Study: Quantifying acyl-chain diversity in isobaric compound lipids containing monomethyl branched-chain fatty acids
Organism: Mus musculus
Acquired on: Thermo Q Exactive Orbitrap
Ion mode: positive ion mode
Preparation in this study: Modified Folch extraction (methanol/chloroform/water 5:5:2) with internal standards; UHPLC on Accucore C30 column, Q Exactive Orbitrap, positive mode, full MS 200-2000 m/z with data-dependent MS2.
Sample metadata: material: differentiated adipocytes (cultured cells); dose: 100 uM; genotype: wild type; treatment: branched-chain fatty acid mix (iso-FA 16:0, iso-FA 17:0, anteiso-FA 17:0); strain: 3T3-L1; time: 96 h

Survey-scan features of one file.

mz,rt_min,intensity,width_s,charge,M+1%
738.503,19.50,1.3e6,9,1,49
762.503,19.50,1.2e6,7,1,43
660.495,19.50,6.3e5,7,1,38
822.752,19.50,5.3e5,3,1,57
850.782,19.50,4.4e5,3,1,45
820.738,19.50,3.8e5,4,1,61
842.625,19.50,3.6e5,5,1,43
599.502,19.50,3.0e5,6,1,49
1484.065,19.50,2.9e5,5,1,77
876.800,19.50,2.8e5,3,1,46
1508.062,19.50,2.5e5,7,1,73
727.571,19.52,1.1e6,6,1,40
603.534,19.52,6.4e5,10,1,39
792.552,19.53,1.1e6,9,1,56
818.566,19.53,1.1e6,7,1,52
788.519,19.53,1.0e6,7,1,45
540.534,19.54,8.9e5,6,1,34
668.617,19.54,4.9e5,7,1,50
800.520,19.54,4.0e5,6,1,51
686.511,19.54,2.6e5,6,1,38
834.600,19.56,4.9e5,9,1,62
758.511,19.56,4.4e5,12,1,36
753.612,19.59,1.7e6,6,1,49
887.563,19.59,9.6e5,7,1,65
830.566,19.59,8.6e5,6,1,53
690.542,19.59,8.0e5,6,1,37
909.546,19.59,7.6e5,6,1,55
904.590,19.59,7.2e5,7,1,64
1466.115,19.59,2.4e5,8,1,107
739.572,19.62,7.3e5,7,1,40
509.503,19.63,1.5e6,7,1,36
1492.131,19.63,1.3e6,6,1,95
784.527,19.63,8.8e5,10,1,50
610.623,19.63,8.0e5,8,1,38
836.539,19.63,7.2e5,9,1,59
596.608,19.63,6.6e5,8,1,44
1514.113,19.63,5.8e5,6,1,71
769.053,19.63,3.5e5,6,1,21
804.621,19.63,2.4e5,7,-,-
1518.149,19.65,7.5e5,5,1,87
782.060,19.65,2.5e5,5,-,-
771.560,19.65,2.4e5,6,-,-
822.752,19.66,1.2e6,3,1,58
848.769,19.66,1.0e6,5,1,48
811.602,19.66,1.0e6,10,1,29
820.738,19.66,9.5e5,4,1,60
746.513,19.66,8.2e5,7,-,-
850.783,19.66,7.8e5,4,1,66
703.574,19.66,5.2e5,4,-,-
846.753,19.66,4.8e5,5,1,67
876.799,19.66,4.7e5,5,1,59
818.721,19.66,3.8e5,6,-,-
836.768,19.66,2.8e5,6,-,-
1540.129,19.66,2.7e5,5,1,89
829.797,19.66,2.5e5,5,-,-
788.556,19.68,7.8e5,8,1,51
739.543,19.68,2.8e5,8,-,-
531.547,19.69,1.2e6,6,1,34
610.183,19.69,9.4e5,10,1,51
804.589,19.69,2.3e5,6,1,53
818.566,19.70,8.2e5,7,1,53
743.578,19.70,7.1e5,7,-,-
692.558,19.70,6.3e5,6,1,46
553.529,19.70,4.4e5,5,1,35
800.518,19.70,3.3e5,7,1,52
800.577,19.70,3.1e5,5,1,54
824.606,19.70,2.7e5,4,-,-
770.508,19.72,1.5e6,6,1,50
728.522,19.72,6.1e5,8,1,47
814.572,19.72,4.0e5,7,1,53
506.492,19.73,7.3e5,5,1,38
1147.327,19.73,5.6e5,5,1,82
1146.326,19.73,4.4e5,6,-,-
524.503,19.73,4.2e5,6,1,32
818.605,19.73,3.9e5,8,1,52
792.491,19.73,3.0e5,7,1,43
796.527,19.75,5.6e5,7,1,47
780.610,19.75,3.0e5,7,1,50
724.568,19.76,4.2e5,5,1,57
415.272,19.76,3.2e5,9,-,-
776.518,19.78,1.2e6,7,1,46
438.348,19.78,6.6e5,50,-,-
798.500,19.79,3.1e5,6,1,57
698.511,19.81,1.3e6,8,1,40
536.503,19.81,4.3e5,7,-,-
702.587,19.81,3.6e5,7,-,-
613.518,19.81,2.9e5,8,-,-
802.534,19.81,2.8e5,6,-,-
656.524,19.81,2.8e5,10,1,40
596.488,19.81,2.7e5,10,-,-
615.534,19.82,1.1e6,6,1,40
678.506,19.82,6.1e5,4,-,-
719.605,19.82,5.1e5,6,1,66
603.534,19.82,4.5e5,9,1,63
743.606,19.82,4.5e5,6,-,-
775.593,19.82,3.9e5,5,-,-
822.599,19.83,1.6e6,6,1,57
711.565,19.83,1.6e6,5,1,44
788.518,19.83,1.1e6,4,1,52
792.552,19.83,9.7e5,6,1,45
